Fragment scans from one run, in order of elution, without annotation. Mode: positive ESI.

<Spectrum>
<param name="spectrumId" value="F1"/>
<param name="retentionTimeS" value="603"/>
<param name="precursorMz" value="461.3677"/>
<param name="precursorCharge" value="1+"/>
<Mz>134.0907 136.1062 162.1110 163.0953 163.1172 164.1012 190.1059 191.1123 192.0962 204.0994 205.1057 206.1117 223.1386 400.3416 401.3476 443.3608</Mz>
<h>3 4 19 4 65 5 4 8 4 5 100 96 59 5 20 4</h>
</Spectrum>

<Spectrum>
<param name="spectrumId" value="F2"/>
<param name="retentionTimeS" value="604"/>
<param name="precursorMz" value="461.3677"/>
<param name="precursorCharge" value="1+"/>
<Mz>163.1002 205.1189 206.1098 222.1801 223.1382 400.4168 401.3690 428.3381 429.3411 442.3763 443.4105</Mz>
<h>3 20 16 5 100 5 18 24 71 11 18</h>
</Spectrum>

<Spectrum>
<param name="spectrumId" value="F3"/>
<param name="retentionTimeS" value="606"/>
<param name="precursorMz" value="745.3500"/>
<Mz>221.0356 401.9855 615.3564 642.4378 660.0731 660.9798 663.3290 668.8088 681.3278 682.3964 683.5049 684.9130 685.5656 686.5701 687.3560 688.3663 700.5871 701.4819 702.2332 706.8468 708.8283 709.8785 713.7629 719.6874 726.1432 727.5460 728.6290 736.9184</Mz>
<h>4 6 5 9 12 4 8 7 8 5 6 21 17 10 85 8 9 7 5 16 7 13 10 8 6 100 37 8</h>
</Spectrum>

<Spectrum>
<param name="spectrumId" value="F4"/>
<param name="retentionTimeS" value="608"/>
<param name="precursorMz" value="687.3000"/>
<Mz>198.9923 331.0866 387.1498 519.1113 575.1740 631.2366 687.2972</Mz>
<h>7 9 40 6 49 100 39</h>
</Spectrum>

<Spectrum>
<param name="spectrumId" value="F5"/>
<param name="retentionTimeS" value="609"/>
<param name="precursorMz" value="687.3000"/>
<Mz>575.1173 627.0079 629.3019 631.2081 669.1389 670.4549</Mz>
<h>4 3 3 100 6 6</h>
</Spectrum>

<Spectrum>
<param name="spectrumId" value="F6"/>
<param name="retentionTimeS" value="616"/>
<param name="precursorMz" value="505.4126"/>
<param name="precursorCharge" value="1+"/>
<Mz>385.1242 417.1467 420.0163 421.0807 429.5245 431.2487 433.2632 441.2814 443.1689 445.1925 447.2637 447.9785 460.9045 469.2795 470.3380 473.4669 475.4525 487.2666 488.2751 496.8515</Mz>
<h>6 6 4 3 4 3 5 3 4 14 100 3 5 8 6 4 5 47 23 12</h>
</Spectrum>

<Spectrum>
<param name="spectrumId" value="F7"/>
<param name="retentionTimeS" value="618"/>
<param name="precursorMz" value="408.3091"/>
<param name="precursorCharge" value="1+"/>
<Mz>99.0436 99.0927 113.0586 146.1182 164.9222 219.7534 220.2620 250.1783 362.3075 377.3755 385.8543</Mz>
<h>28 29 27 100 32 23 24 72 34 29 25</h>
</Spectrum>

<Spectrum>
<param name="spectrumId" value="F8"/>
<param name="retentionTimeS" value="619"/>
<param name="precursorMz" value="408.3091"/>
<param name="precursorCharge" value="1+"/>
<Mz>146.0959 220.2578 221.1990 222.2028 249.2297 250.1782 266.1451 294.2256 295.1195 296.1494 299.0975 307.1953 321.1645 323.1075 334.3530 348.2317 349.1704 350.1160 351.0108 362.2826 363.2981 365.0562 372.1471 373.1748 376.3029 389.3156 390.2759 391.3006</Mz>
<h>15 25 81 22 27 82 34 13 32 43 11 10 13 17 12 40 28 21 26 85 15 14 18 19 19 11 100 71</h>
</Spectrum>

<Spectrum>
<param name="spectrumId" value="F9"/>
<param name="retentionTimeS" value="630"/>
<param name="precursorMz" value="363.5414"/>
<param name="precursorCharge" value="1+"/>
<Mz>90.1264 105.1411 125.8362 177.1573 205.0809 208.0288 315.9817</Mz>
<h>100 23 22 22 24 25 28</h>
</Spectrum>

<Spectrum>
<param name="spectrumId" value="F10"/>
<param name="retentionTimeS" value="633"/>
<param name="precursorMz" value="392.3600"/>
<Mz>71.0366 109.0210 113.0937 149.0036 150.1149 167.1295 168.1208 195.1405 260.2993 261.1783 262.2370 279.1580 280.1718 306.9662 308.1230 319.1639 330.0356 331.2796 332.2379 333.2325 335.1185 348.1898 351.2162 356.1414 357.2344 374.3472 375.2195 392.3549</Mz>
<h>12 10 32 73 40 20 17 5 7 9 6 59 100 7 5 5 7 5 10 10 8 12 7 6 8 47 40 64</h>
</Spectrum>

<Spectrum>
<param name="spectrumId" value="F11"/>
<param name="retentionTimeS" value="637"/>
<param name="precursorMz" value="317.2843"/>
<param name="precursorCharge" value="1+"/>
<Mz>81.0712 107.1290 121.1580 123.0932 132.9588 135.0843 145.0869 149.0980 159.2065 163.1430 173.1539 175.1486 177.1420 187.2118 189.1764 191.2120 203.1747 205.2603 219.1351 221.2561 235.2094 247.3071 257.0694 259.1717 261.2727 275.3154 289.3498 299.2764</Mz>
<h>6 4 13 5 4 21 9 23 8 22 6 5 11 4 5 6 6 4 4 6 10 4 6 4 9 6 11 100</h>
</Spectrum>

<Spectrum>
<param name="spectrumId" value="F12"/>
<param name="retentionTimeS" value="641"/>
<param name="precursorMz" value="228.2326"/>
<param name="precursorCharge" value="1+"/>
<Mz>102.0507 116.1458 127.0863 168.1035 169.1826 170.1079 175.1759 186.9694 192.2016 193.1362 210.1471 211.1940</Mz>
<h>6 8 4 4 21 28 31 6 6 75 43 100</h>
</Spectrum>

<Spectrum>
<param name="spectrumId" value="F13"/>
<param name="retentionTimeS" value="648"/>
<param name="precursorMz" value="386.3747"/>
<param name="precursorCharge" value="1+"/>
<Mz>133.0646 137.0453 153.0720 159.1206 225.0937 250.2147 255.1992 271.0949 285.3462 297.3626 298.2526 301.1108 302.1426 312.3577 314.7022 326.3004 327.2435 328.2737 329.0239 331.2648 342.0889 350.2549 351.2856 352.2367 354.3669 358.1259 368.1985 369.2987</Mz>
<h>5 6 6 5 5 6 26 7 6 5 6 14 7 8 5 29 23 10 9 11 5 19 8 7 7 8 60 100</h>
</Spectrum>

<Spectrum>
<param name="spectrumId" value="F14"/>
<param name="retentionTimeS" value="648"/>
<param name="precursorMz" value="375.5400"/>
<Mz>90.1263 96.8716 165.1024 319.1114</Mz>
<h>100 21 19 56</h>
</Spectrum>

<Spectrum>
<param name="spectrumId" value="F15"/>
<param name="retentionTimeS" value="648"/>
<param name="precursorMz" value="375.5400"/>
<Mz>137.1622 169.1747 178.1955 203.1954 212.2114 247.0992 249.1810 255.1715 259.1843 263.2217 270.2888 273.2728 287.2013 291.1546 299.2465 301.8071 303.2427 315.0684 316.0410 317.3567 318.1627 319.1402 329.3058 331.1166 340.2608 347.3136 351.8956 358.2283</Mz>
<h>27 14 13 15 14 27 19 12 13 19 28 12 19 18 15 100 18 32 30 37 17 61 31 19 24 15 12 100</h>
</Spectrum>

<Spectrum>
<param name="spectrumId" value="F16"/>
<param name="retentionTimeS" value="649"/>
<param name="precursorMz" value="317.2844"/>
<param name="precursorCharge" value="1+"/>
<Mz>81.1162 95.1106 107.1026 109.1145 121.1380 135.1101 145.1287 147.1769 149.1129 159.0822 163.1161 173.1446 175.1863 177.1851 187.1595 191.1885 203.1923 205.1738 217.2359 221.2437 233.2663 235.2990 247.1609 257.1515 261.2717 289.2829 299.2697 300.2003</Mz>
<h>7 7 7 6 16 24 7 5 23 5 18 5 5 10 5 6 7 6 5 6 5 7 6 5 10 8 100 7</h>
</Spectrum>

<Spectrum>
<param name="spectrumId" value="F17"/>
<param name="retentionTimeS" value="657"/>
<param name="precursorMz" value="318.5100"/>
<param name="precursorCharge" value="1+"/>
<Mz>95.1172 107.1101 124.1340 125.1282 136.1490 145.0799 154.1988 207.2154 224.2558 298.7933 299.6878</Mz>
<h>100 6 7 5 9 4 7 34 5 7 14</h>
</Spectrum>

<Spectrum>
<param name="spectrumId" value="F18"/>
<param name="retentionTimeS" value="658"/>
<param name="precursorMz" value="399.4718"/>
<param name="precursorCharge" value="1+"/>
<Mz>115.1225 199.0682 255.2082 267.0676 296.3378 299.1915 300.1591 311.1739 338.8939 340.1763 343.2164 353.3752 357.1042 363.3156 376.4013 381.1768 382.1648</Mz>
<h>8 17 6 4 3 100 5 9 5 4 7 9 4 5 8 27 7</h>
</Spectrum>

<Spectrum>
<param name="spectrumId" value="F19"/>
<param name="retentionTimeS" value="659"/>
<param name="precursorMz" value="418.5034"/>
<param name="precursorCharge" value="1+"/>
<Mz>98.9754 120.0807 180.1026 357.4300 376.4555 377.4603</Mz>
<h>46 4 5 9 100 33</h>
</Spectrum>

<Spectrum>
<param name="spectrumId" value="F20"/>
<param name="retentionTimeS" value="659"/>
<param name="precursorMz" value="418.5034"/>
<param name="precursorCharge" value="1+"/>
<Mz>180.1564 341.2169 360.4249 376.3965 377.4259 383.2752 386.3931 400.3500 401.2762</Mz>
<h>9 5 7 100 70 11 7 23 34</h>
</Spectrum>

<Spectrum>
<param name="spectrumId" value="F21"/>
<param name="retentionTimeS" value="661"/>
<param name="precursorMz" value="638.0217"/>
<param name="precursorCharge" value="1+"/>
<Mz>109.8895 119.8986 242.1859 279.0489 304.8986 337.0210 383.4517 393.0865 469.1199 525.1810 526.1853 581.2425 582.2482 596.7001 604.6431</Mz>
<h>6 7 7 8 6 9 6 18 9 25 34 73 100 7 7</h>
</Spectrum>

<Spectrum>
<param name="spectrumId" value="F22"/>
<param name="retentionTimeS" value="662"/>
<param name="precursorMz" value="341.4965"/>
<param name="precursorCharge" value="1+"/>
<Mz>74.1047 123.1132 137.0528 153.0973 165.1485 169.1537 183.0600 193.2236 195.1364 209.1078 211.1200 227.1317 235.0812 239.2162 253.2251 257.1648 263.1551 267.2127 279.1664 281.2665 282.0757 285.2613 295.2780 299.2121 305.1031 308.6687 323.2298 324.2477</Mz>
<h>15 12 15 6 10 7 25 10 9 39 12 10 9 11 22 6 8 10 8 23 7 22 12 7 18 6 100 12</h>
</Spectrum>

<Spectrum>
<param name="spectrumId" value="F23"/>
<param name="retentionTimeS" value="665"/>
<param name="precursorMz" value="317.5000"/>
<Mz>95.1277 111.1417 112.0937 121.0799 126.1499 135.1437 147.1830 148.1131 149.1582 163.1592 175.1792 205.2212 231.0549 235.2965 275.1817 286.7164 298.6792 299.3682 312.0765</Mz>
<h>94 100 26 26 40 15 10 10 47 14 16 20 9 16 9 11 21 71 7</h>
</Spectrum>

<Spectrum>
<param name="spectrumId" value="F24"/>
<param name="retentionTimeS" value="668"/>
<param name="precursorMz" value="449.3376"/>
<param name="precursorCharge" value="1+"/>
<Mz>143.1463 289.2358 290.1334 291.2271 308.3183 309.3665 319.3963 334.2161 335.2466 361.0932 363.3988 364.4464 365.3076 389.3622 390.2670 391.2898 392.1651 393.0803 403.3028 404.8935 405.6928 407.3976 413.2597 414.2254 417.3787 431.3236 432.2277 441.4431</Mz>
<h>6 8 17 19 5 6 39 5 7 9 6 16 5 30 11 23 7 8 11 6 8 7 10 7 20 100 18 5</h>
</Spectrum>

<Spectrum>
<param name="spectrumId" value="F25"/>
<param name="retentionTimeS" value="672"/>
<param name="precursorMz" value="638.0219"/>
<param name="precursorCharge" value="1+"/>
<Mz>126.1234 126.9890 133.0865 166.1651 183.8497 251.8008 311.2955 323.2262 329.2423 330.2478 331.2497 337.0222 393.0879 410.0702 525.1817 526.1816 581.2432 582.2471</Mz>
<h>7 6 8 5 5 5 12 14 25 36 21 12 20 6 47 27 100 69</h>
</Spectrum>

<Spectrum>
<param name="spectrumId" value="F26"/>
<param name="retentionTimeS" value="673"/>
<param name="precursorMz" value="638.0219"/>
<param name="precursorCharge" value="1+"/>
<Mz>330.2847 331.2742 525.3164 553.2392 577.6175 581.2601 582.2567 619.5328 620.4321 629.2701</Mz>
<h>5 6 5 4 4 100 69 7 7 14</h>
</Spectrum>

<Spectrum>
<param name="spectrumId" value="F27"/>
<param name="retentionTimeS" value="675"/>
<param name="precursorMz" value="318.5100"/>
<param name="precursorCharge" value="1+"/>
<Mz>100.9964 109.1209 111.1385 122.1294 127.1568 137.1831 169.1971 184.1045 202.2017 289.0036 300.8999</Mz>
<h>4 7 100 9 56 6 6 4 6 6 8</h>
</Spectrum>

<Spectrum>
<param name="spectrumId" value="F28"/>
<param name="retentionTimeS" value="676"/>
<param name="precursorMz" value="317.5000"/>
<Mz>135.1729 169.1750 190.2302 205.2032 207.2025 215.1702 233.2004 239.2850 259.2563 289.3016</Mz>
<h>50 28 100 72 80 26 72 81 34 37</h>
</Spectrum>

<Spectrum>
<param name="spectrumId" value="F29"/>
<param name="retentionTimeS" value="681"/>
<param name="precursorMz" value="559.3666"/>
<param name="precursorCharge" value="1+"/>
<Mz>221.1574 240.9471 267.1315 343.2475 353.3910 386.3849 402.1147 411.6544 415.2187 427.2410 429.3726 433.4356 439.2739 465.3828 471.2314 474.2515 483.2819 499.2069 501.0482 501.8465 503.2721 515.1456 519.1064 523.5266 540.4672 541.4478 542.5212 549.8554</Mz>
<h>5 13 5 6 7 5 4 4 6 4 10 4 6 4 6 7 6 26 20 7 100 6 6 7 12 72 42 4</h>
</Spectrum>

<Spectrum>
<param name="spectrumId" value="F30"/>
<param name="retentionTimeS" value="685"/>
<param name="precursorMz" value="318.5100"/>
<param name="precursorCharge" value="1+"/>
<Mz>73.9942 95.1103 96.1295 109.0792 111.1336 121.9713 136.0347 142.1573 143.1843 165.1942 220.2706 244.2871 267.8268 299.2636 300.3127 301.2951</Mz>
<h>6 94 11 6 100 5 4 6 23 11 5 4 4 5 11 12</h>
</Spectrum>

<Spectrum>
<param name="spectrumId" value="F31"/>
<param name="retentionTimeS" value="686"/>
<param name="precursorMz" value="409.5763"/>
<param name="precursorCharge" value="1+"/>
<Mz>108.1027 109.1020</Mz>
<h>7 100</h>
</Spectrum>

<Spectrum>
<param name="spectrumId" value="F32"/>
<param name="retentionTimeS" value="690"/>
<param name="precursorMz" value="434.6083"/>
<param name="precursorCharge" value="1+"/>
<Mz>134.1339</Mz>
<h>100</h>
</Spectrum>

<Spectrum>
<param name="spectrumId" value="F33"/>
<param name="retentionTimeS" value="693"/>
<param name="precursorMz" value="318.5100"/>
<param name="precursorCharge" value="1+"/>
<Mz>92.0681 109.1447 112.1227 121.1441 126.1670 146.9719 156.1017 157.1526 163.1201 203.1007 233.0660 238.1766 272.1929 287.9102 301.2391</Mz>
<h>29 20 40 35 23 18 51 45 25 17 27 46 16 17 100</h>
</Spectrum>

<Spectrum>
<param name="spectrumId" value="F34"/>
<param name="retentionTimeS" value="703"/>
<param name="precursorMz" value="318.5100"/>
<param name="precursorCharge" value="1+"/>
<Mz>92.1063 94.1002 99.1266 115.1341 124.1272 135.1364 136.1399 182.8041 188.2411 198.8341 206.7625 236.9451 289.3634 300.3411 301.3032 308.9043</Mz>
<h>20 51 46 46 26 36 21 26 40 30 59 25 25 100 47 33</h>
</Spectrum>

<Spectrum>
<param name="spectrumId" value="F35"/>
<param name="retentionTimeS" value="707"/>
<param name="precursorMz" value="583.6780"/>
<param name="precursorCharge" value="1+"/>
<Mz>219.1003 225.0484 282.1213 296.2296 298.1104 396.8553 411.2234 423.4191 429.3245 437.3162 452.2575 453.2796 495.4004 498.3965 502.2433 506.8339 509.3488 523.1790 524.6497 525.5999 527.3057 538.2157 539.2090 540.5455 548.3541 553.3727 565.4323 566.3064</Mz>
<h>28 8 5 6 8 6 15 7 6 6 8 9 14 10 6 7 17 34 37 100 7 8 28 6 10 8 58 15</h>
</Spectrum>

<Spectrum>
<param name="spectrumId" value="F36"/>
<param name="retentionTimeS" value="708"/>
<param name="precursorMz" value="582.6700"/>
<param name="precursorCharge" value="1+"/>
<Mz>311.1777 423.4163 452.2924 482.7128 495.7758 497.1486 498.2457 500.7377 505.4733 519.2162 521.9917 522.6649 523.4583 524.5652 525.5942 526.2596 527.2355 536.2350 538.4447 539.1258 546.5517 547.3002 550.6364 552.2546 554.9624 562.1983 564.3316 565.3145</Mz>
<h>14 10 12 11 13 35 20 15 11 22 43 26 28 67 16 59 11 11 14 23 16 14 11 11 12 11 60 100</h>
</Spectrum>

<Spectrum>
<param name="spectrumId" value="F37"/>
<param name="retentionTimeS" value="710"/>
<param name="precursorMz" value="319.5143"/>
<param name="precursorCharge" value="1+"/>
<Mz>95.0614 109.0780 121.1412 137.0890 149.1541 151.1216 163.1783 165.2016 175.2238 177.0956 179.2029 189.2223 191.2424 193.0568 205.1800 219.2492 221.2006 233.2862 235.2249 249.2874 263.2927 277.3138 301.2802 301.9382</Mz>
<h>16 15 6 9 6 8 5 6 6 4 4 4 5 3 5 5 7 4 6 7 5 4 100 5</h>
</Spectrum>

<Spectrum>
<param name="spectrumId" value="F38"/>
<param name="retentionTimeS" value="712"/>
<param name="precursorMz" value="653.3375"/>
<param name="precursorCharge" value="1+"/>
<Mz>227.0475 229.0994 255.0791 281.1311 283.1100 297.1255 311.1414 313.1207 337.1938 339.1730 367.2040 369.1834 447.1707 541.2131 597.2753 621.3124 653.3378</Mz>
<h>5 4 2 5 17 2 10 4 6 3 10 3 3 12 56 2 100</h>
</Spectrum>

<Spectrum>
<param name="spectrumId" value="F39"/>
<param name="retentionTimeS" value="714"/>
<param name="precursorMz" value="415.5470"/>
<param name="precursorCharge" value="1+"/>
<Mz>115.0800</Mz>
<h>100</h>
</Spectrum>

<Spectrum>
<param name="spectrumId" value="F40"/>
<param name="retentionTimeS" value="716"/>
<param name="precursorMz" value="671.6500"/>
<Mz>301.2923 319.3100 335.0583 336.3165 611.2814 613.4734 615.2244 653.4715</Mz>
<h>5 14 3 100 3 4 5 3</h>
</Spectrum>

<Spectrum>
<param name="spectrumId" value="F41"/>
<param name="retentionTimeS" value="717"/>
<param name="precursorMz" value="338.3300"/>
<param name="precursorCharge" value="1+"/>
<Mz>302.3673 303.3209 320.3341 321.3250</Mz>
<h>7 39 14 100</h>
</Spectrum>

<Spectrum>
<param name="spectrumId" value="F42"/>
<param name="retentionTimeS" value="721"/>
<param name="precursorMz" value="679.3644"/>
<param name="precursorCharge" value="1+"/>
<Mz>197.1193 203.1826 208.2244 221.2375 236.1772 247.0126 337.2849 359.3479 367.1775 381.2726 397.3737 489.1779 507.3784 526.0876 561.5897 576.2513 594.3928 605.3057 619.2601 621.3795 623.1483 626.4248 635.3964 642.9382 647.4567 660.4689 661.4548 662.5875</Mz>
<h>11 12 6 8 9 13 39 13 7 12 6 11 42 7 11 15 8 13 12 53 17 12 15 24 10 31 20 100</h>
</Spectrum>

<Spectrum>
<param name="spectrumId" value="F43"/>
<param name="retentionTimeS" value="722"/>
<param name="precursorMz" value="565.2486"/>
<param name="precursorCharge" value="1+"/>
<Mz>215.1291 241.1826 271.1920 279.0620 335.1395 453.0527 509.1395</Mz>
<h>4 4 11 5 18 6 100</h>
</Spectrum>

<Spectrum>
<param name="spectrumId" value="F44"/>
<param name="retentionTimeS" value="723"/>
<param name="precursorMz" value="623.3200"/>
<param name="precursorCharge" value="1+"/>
<Mz>147.1173 148.1205 189.1642 190.1671 223.0504 239.0482 244.9980 295.1101 296.1136 321.0305 322.0328 377.0920 378.0957 379.0969 433.1546 434.1583 435.1604 511.1946 566.2487 567.2581 623.3173</Mz>
<h>2 1 1 1 1 1 2 1 1 1 1 1 2 1 7 15 11 1 1 1 100</h>
</Spectrum>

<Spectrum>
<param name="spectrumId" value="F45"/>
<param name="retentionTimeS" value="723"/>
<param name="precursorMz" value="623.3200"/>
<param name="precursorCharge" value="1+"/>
<Mz>241.2409 242.2296 243.2151 271.2308 272.2054 273.3153 279.1113 280.1449 335.2024 336.2498 337.1960 433.2389 434.1859 435.1768 454.1161 510.2368 511.2101 565.4846 566.3489 567.3037</Mz>
<h>5 6 4 7 8 6 4 4 5 10 6 13 28 15 3 16 33 3 30 100</h>
</Spectrum>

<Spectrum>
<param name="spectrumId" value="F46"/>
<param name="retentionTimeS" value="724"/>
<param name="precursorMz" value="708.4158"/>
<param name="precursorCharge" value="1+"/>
<Mz>137.1358 341.1363 427.3689 455.2817 495.1047 572.9267 576.3406 580.0876 599.3350 606.5759 621.3297 622.3395 623.2159 627.2591 631.9293 636.2626 646.4808 648.5240 650.1082 650.8301 655.6262 663.4697 670.0317 672.2637 682.5091 689.7686 690.4835 691.3902</Mz>
<h>6 6 7 9 6 6 6 11 8 7 100 41 25 7 10 9 6 7 15 7 11 9 14 19 24 9 10 17</h>
</Spectrum>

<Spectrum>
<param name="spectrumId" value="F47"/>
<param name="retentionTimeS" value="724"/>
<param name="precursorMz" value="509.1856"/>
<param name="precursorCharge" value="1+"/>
<Mz>223.0562 279.1129 397.0702 453.0989</Mz>
<h>13 9 5 100</h>
</Spectrum>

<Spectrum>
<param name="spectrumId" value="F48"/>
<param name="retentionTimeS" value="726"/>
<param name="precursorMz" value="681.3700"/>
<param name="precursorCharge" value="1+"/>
<Mz>621.3497 622.3394 625.7530 639.4673 663.5138</Mz>
<h>36 100 3 8 3</h>
</Spectrum>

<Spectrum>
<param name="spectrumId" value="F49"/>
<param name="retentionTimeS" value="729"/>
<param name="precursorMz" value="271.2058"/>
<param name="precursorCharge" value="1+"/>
<Mz>121.1035 145.1145 159.0620 187.1853 213.1137 215.1027 243.0684 253.2465</Mz>
<h>7 3 38 4 5 100 3 3</h>
</Spectrum>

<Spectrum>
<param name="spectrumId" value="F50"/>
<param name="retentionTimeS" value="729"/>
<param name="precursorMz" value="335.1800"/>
<Mz>205.1531 213.2629 215.1723 223.0913 243.2008 271.2316 277.2122 279.1039 281.2185 335.1784</Mz>
<h>4 7 6 18 35 45 8 100 9 41</h>
</Spectrum>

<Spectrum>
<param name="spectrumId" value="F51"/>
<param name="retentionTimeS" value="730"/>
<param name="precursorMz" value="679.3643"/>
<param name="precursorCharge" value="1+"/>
<Mz>318.3320 331.3087 341.2514 504.9268 509.2660 535.3436 561.4809 566.4273 601.3110 605.3740 618.6840 661.8408 662.6418</Mz>
<h>22 49 6 13 30 34 100 15 11 21 36 36 31</h>
</Spectrum>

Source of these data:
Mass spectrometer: LTQ Velos ETD
Run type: pooled QC
Method: LC-MS/MS lipidomics, positive mode
Project: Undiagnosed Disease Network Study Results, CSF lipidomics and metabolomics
